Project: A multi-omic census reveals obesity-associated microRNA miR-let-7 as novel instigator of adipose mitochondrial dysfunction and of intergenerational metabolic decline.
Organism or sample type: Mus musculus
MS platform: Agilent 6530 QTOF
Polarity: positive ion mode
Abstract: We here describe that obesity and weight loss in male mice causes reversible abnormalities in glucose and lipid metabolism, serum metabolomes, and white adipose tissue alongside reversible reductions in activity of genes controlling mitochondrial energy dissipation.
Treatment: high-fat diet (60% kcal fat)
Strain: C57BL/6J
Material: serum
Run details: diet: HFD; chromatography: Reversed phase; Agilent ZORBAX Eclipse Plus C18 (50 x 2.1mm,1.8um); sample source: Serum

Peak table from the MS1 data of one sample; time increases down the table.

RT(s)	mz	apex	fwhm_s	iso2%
539	145.079	1.9e3	6	-
539	770.851	9.9e2	21	-
539	455.311	2.0e3	6	-
540	408.369	2.4e3	3	-
540	501.373	8.8e2	5	-
540	426.318	7.8e2	8	-
540	352.340	7.4e2	8	-
540	369.296	1.6e3	3	-
540	364.342	1.4e3	4	-
540	663.451	9.6e2	25	-
540	459.279	7.2e2	1	-
540	341.362	6.9e2	5	-
540	128.148	6.8e2	3	-
541	457.340	2.3e3	3	-
541	452.395	2.1e3	3	-
541	997.695	1.2e3	14	-
541	150.028	9.5e2	5	-
541	999.684	7.9e2	6	-
541	273.167	9.6e2	10	-
541	229.274	8.9e2	10	-
541	435.338	1.2e3	17	-
541	328.383	7.0e2	5	-
542	121.174	9.9e2	4	-
542	466.537	6.7e2	4	-
542	100.186	7.7e2	6	-
542	915.415	7.6e2	12	-
543	100.156	1.5e3	4	-
543	103.132	1.2e3	18	-
543	443.309	9.2e2	2	-
543	458.285	1.3e3	4	-
543	182.190	1.2e3	20	-
543	900.440	6.9e2	7	-
543	392.285	6.8e2	5	-
543	261.133	1.4e3	14	-
543	147.078	9.3e2	7	-
543	304.296	7.4e2	2	-
543	239.151	6.8e2	4	-
544	158.154	7.5e2	7	-
544	270.975	7.1e2	5	-
544	901.433	6.8e2	8	-
545	100.182	7.9e2	3	-
545	685.431	7.6e2	3	-
545	294.181	6.8e2	15	-
545	227.126	1.7e3	10	-
545	114.067	1.2e3	7	-
546	195.124	9.1e2	12	-
546	433.494	6.6e2	3	-
546	663.460	7.1e2	5	-
546	406.203	1.8e3	31	-
546	997.689	1.0e3	4	-
546	448.350	7.9e2	5	-
546	331.208	6.8e2	5	-
547	128.152	8.2e2	18	-
547	458.278	1.5e3	12	-
547	341.362	6.8e2	7	-
547	227.124	1.7e3	2	-
547	100.156	1.5e3	3	-
547	435.341	8.9e2	2	-
548	251.048	1.5e3	6	-
548	422.323	1.6e3	2	-
548	103.131	9.3e2	4	-
548	298.344	7.2e2	2	-
548	458.284	1.6e3	4	-
548	327.194	9.6e2	4	-
548	435.332	8.5e2	6	-
548	434.196	6.8e2	14	-
549	274.277	7.5e2	4	-
549	501.166	1.1e3	33	-
550	228.269	3.9e3	29	-
550	147.983	1.5e3	40	-
550	122.094	1.5e3	23	-
550	242.926	9.3e2	8	-
550	257.306	9.7e2	2	-
550	239.150	8.7e2	6	-
550	276.167	8.4e2	6	-
550	983.711	7.3e2	18	-
550	393.296	7.2e2	3	-
550	1014.681	6.6e2	10	-
550	480.229	1.3e3	2	-
550	722.503	8.9e2	17	-
550	100.183	7.6e2	3	-
550	135.003	6.9e2	11	-
551	340.358	2.1e3	28	-
551	405.302	1.3e3	13	-
551	435.340	7.6e2	7	-
551	997.693	1.2e3	15	-
551	471.274	6.6e2	3	-
552	480.235	1.2e3	9	-
552	271.156	7.2e2	2	-
552	391.286	1.1e3	3	-
552	766.532	8.1e2	8	-
552	943.992	2.1e3	44	-
552	899.442	1.2e3	26	-
552	273.168	9.6e2	20	-
552	327.195	7.7e2	13	-
553	342.372	1.5e3	34	-
553	498.903	1.5e3	16	-
553	158.156	7.7e2	2	-
553	332.330	7.5e2	21	-
553	284.332	7.0e2	5	-
553	455.308	2.0e3	15	-
553	422.325	1.7e3	13	-
554	124.087	6.9e2	4	-
554	447.347	1.6e3	18	-
554	100.156	1.3e3	8	-
554	383.205	8.1e2	20	-
554	894.489	6.8e2	14	-
555	838.838	7.5e2	7	-
555	294.942	1.0e3	8	-
555	257.303	9.9e2	11	-
555	560.370	8.5e2	4	-
555	294.179	8.3e2	16	-
555	360.341	7.4e2	16	-
556	702.862	1.1e3	11	-
556	418.308	6.6e2	3	-
556	342.374	1.7e3	9	-
556	770.848	9.5e2	18	-
556	195.126	7.7e2	14	-
556	435.335	8.0e2	11	-
557	145.077	1.9e3	4	-
557	294.935	1.1e3	5	-
557	352.337	9.1e2	18	-
557	405.298	1.3e3	15	-
557	135.002	7.6e2	8	-
557	331.207	7.2e2	8	-
557	634.880	9.6e2	8	-
557	407.201	7.1e2	8	-
557	861.614	6.8e2	2	-
558	147.983	1.2e3	13	-
558	634.872	1.1e3	5	-
558	178.121	1.2e3	4	-
558	271.151	7.3e2	4	-
558	261.132	1.2e3	11	-
558	64.081	1.1e3	9	-
558	1014.664	7.7e2	4	-
559	227.126	1.7e3	9	-
559	182.191	1.2e3	7	-
559	900.446	7.5e2	15	-
559	417.298	1.7e3	22	-
559	443.307	1.6e3	16	-
560	485.189	1.2e3	4	-
560	480.239	1.3e3	14	-
560	294.939	1.2e3	6	-
560	178.124	9.8e2	4	-
560	332.335	8.1e2	2	-
560	360.345	6.9e2	5	-
560	509.286	7.3e2	7	-
560	378.899	7.0e2	13	-
560	229.274	7.0e2	5	-
561	242.926	1.4e3	17	-
561	997.699	1.2e3	2	-
561	147.078	8.6e2	5	-
561	446.890	7.0e2	8	-
561	678.472	7.7e2	3	-
561	362.925	1.5e3	6	-
561	923.019	1.1e3	2	-
561	485.194	9.9e2	8	-
561	894.493	6.8e2	8	-
562	434.335	2.9e3	13	-
562	65.019	8.3e2	19	-
562	294.185	7.3e2	4	-
562	678.479	8.4e2	4	-
562	145.077	1.9e3	2	-
562	184.985	1.3e3	12	-
563	178.121	1.3e3	4	-
563	1014.682	9.2e2	5	-
563	368.422	7.3e2	7	-
564	458.279	2.2e3	19	-
564	998.702	9.2e2	12	-
564	116.107	7.2e2	12	-
564	261.131	9.1e2	13	-
564	426.311	9.0e2	5	-
564	766.528	8.9e2	16	-
564	276.169	8.8e2	7	-
565	941.704	7.4e2	11	-
565	107.968	7.0e2	14	-
565	501.165	1.5e3	14	-
565	480.232	1.3e3	8	-
565	455.310	1.5e3	5	-
565	340.361	1.0e3	3	-
566	242.924	1.3e3	3	-
566	997.692	1.3e3	9	-
566	64.081	9.7e2	6	-
566	999.693	7.2e2	25	-
566	1013.668	1.6e3	8	-
566	899.442	1.2e3	6	-
566	1014.687	8.9e2	2	-
566	195.122	7.3e2	5	-
567	915.416	1.1e3	12	-
567	121.171	1.0e3	22	-
567	118.089	7.6e2	3	-
567	178.123	1.2e3	8	-
567	195.125	8.2e2	10	-
568	158.154	1.0e3	4	-
568	145.166	8.7e2	5	-
568	227.126	1.3e3	10	-
568	140.067	9.5e2	9	-
569	447.339	1.2e3	5	-
569	306.897	1.0e3	6	-
569	122.093	1.2e3	4	-
